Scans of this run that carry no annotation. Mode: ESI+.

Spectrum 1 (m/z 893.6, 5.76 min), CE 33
(539.4, 100.0)  (540.4, 27.4)  (615.4, 8.3)

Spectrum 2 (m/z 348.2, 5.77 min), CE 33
(331.1, 100.0)

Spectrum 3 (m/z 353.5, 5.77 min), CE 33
(216.6, 71.6)  (217.2, 74.3)  (217.9, 69.1)  (262.2, 100.0)  (278.4, 64.6)  (285.1, 75.1)  (306.4, 24.1)  (320.5, 62.6)  (322.1, 31.6)  (324.4, 94.1)  (334.8, 62.7)

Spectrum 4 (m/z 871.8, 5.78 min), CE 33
(533.5, 50.5)  (534.5, 15.8)  (592.6, 23.5)  (593.5, 100.0)  (594.5, 31.4)

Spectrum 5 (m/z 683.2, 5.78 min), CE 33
(313.2, 6.2)  (341.2, 17.7)  (358.8, 7.6)  (413.2, 51.1)  (429.2, 22.7)  (519.7, 7.6)  (615.2, 8.6)  (635.3, 6.7)  (637.3, 9.4)  (646.5, 11.0)  (647.8, 17.1)  (650.7, 8.1)  (651.7, 11.2)  (663.9, 11.7)  (664.8, 100.0)  (665.8, 56.7)  (667.6, 7.1)  (668.5, 8.1)

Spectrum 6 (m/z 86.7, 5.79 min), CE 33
(86.9, 100.0)

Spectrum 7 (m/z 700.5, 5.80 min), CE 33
(269.2, 8.8)  (357.4, 39.6)  (358.3, 5.7)  (375.2, 11.9)  (411.4, 4.4)  (429.4, 100.0)  (430.4, 15.8)  (443.3, 36.5)  (444.4, 8.3)  (497.5, 10.2)  (681.4, 19.5)  (682.5, 9.0)  (683.4, 36.0)

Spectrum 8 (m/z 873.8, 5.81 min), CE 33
(533.5, 38.8)  (534.5, 15.3)  (592.7, 15.4)  (593.5, 100.0)  (594.5, 35.0)  (595.5, 7.8)

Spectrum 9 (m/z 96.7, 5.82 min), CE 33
(95.9, 100.0)  (96.9, 12.7)

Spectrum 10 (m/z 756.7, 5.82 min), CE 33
(455.5, 100.0)  (456.4, 23.2)  (478.6, 83.0)  (483.0, 28.5)  (483.6, 46.4)  (495.8, 27.1)  (496.7, 56.6)  (497.7, 19.6)  (500.4, 94.7)  (501.5, 25.2)  (573.7, 29.9)  (577.8, 20.8)  (619.0, 36.5)  (719.8, 24.3)  (721.7, 57.6)  (730.8, 21.3)  (736.5, 21.7)  (737.4, 37.4)

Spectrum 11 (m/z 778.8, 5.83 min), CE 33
(497.6, 59.4)  (523.5, 36.8)  (595.7, 29.7)  (596.8, 10.2)  (719.6, 100.0)  (720.6, 30.1)

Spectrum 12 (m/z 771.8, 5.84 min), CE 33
(493.5, 100.0)  (494.5, 21.3)  (519.4, 43.2)  (520.5, 11.1)

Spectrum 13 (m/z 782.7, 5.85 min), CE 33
(481.7, 14.5)  (482.6, 6.2)  (497.5, 59.5)  (498.5, 100.0)  (499.5, 11.5)  (507.6, 5.5)  (523.7, 34.4)  (524.6, 52.2)  (525.6, 7.2)  (577.9, 4.5)  (597.7, 6.7)  (720.7, 9.2)  (721.5, 33.0)  (722.7, 5.7)  (747.9, 4.6)

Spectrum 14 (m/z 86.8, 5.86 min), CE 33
(56.9, 0.1)  (69.9, 0.1)  (86.8, 100.0)

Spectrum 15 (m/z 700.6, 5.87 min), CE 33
(269.3, 4.2)  (357.3, 69.4)  (358.4, 8.3)  (375.3, 13.9)  (385.3, 6.3)  (429.4, 100.0)  (430.5, 15.4)  (443.4, 6.9)  (681.3, 36.2)  (682.6, 14.8)  (683.5, 46.9)

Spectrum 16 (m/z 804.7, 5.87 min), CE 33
(621.6, 30.6)  (622.8, 10.9)  (745.5, 100.0)  (746.7, 24.8)

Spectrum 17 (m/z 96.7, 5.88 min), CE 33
(55.0, 0.6)  (96.8, 100.0)

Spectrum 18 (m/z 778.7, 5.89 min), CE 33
(373.1, 6.5)  (430.1, 4.4)  (493.4, 13.9)  (494.5, 20.6)  (495.5, 45.3)  (496.5, 59.5)  (497.6, 100.0)  (504.1, 7.1)  (520.2, 5.7)  (521.5, 25.1)  (522.5, 25.8)  (523.5, 81.1)  (524.5, 9.8)  (595.6, 11.7)  (719.6, 32.7)  (720.7, 8.5)  (742.0, 6.7)  (743.0, 6.8)

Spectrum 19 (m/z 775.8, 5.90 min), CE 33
(493.5, 96.7)  (494.7, 26.4)  (495.5, 100.0)  (496.5, 22.4)  (521.4, 46.9)  (522.5, 13.1)  (523.5, 37.0)  (524.5, 8.9)

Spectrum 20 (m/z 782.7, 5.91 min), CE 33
(481.5, 19.8)  (483.6, 25.2)  (497.6, 69.2)  (498.6, 100.0)  (499.6, 35.4)  (502.7, 26.5)  (503.8, 12.1)  (507.6, 37.1)  (509.7, 46.0)  (523.4, 45.9)  (524.5, 75.5)  (525.6, 17.2)  (537.7, 14.7)  (551.7, 17.3)  (735.4, 9.0)  (745.8, 9.4)  (747.9, 30.0)  (764.8, 14.9)

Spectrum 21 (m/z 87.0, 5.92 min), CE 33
(54.9, 0.1)  (69.0, 0.1)  (86.8, 100.0)

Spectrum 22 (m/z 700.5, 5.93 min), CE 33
(333.4, 4.2)  (357.4, 18.2)  (429.4, 38.4)  (430.4, 7.8)  (681.2, 10.1)  (683.4, 100.0)

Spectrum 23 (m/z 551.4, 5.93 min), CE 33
(175.1, 18.2)  (183.2, 11.0)  (197.2, 13.1)  (209.2, 19.8)  (211.2, 12.8)  (223.1, 12.4)  (237.3, 13.4)  (265.4, 11.6)  (267.4, 11.1)  (317.4, 11.2)  (345.5, 21.6)  (359.4, 11.2)  (411.5, 24.3)  (429.6, 34.8)  (453.5, 12.3)  (459.6, 14.8)  (495.4, 43.4)  (533.5, 100.0)

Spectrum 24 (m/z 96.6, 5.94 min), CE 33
(67.9, 0.4)  (68.9, 0.3)  (96.8, 100.0)

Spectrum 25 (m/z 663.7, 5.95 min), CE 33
(495.4, 7.6)  (551.5, 58.0)  (552.5, 5.2)  (607.5, 100.0)  (608.5, 8.1)

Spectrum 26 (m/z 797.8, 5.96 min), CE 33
(519.5, 100.0)  (520.4, 21.2)

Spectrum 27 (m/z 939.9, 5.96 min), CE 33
(497.4, 6.4)  (521.5, 6.8)  (659.6, 100.0)  (660.7, 26.2)  (683.5, 94.7)  (684.5, 26.4)  (777.8, 10.8)  (778.9, 5.4)

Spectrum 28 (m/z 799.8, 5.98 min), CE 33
(519.4, 64.3)  (520.5, 100.0)  (521.5, 14.6)

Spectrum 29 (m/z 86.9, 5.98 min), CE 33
(86.1, 6.8)  (86.9, 100.0)

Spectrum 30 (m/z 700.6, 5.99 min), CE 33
(357.4, 5.4)  (429.6, 14.9)  (681.2, 4.1)  (682.8, 10.8)  (683.4, 100.0)

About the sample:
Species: Nicotiana tabacum
Material: leaf
Method: LC-MS positive ion mode, Thermo LTQ
Strain: White Burley
Data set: M-CMV infected Nicotiana tabacum
Repository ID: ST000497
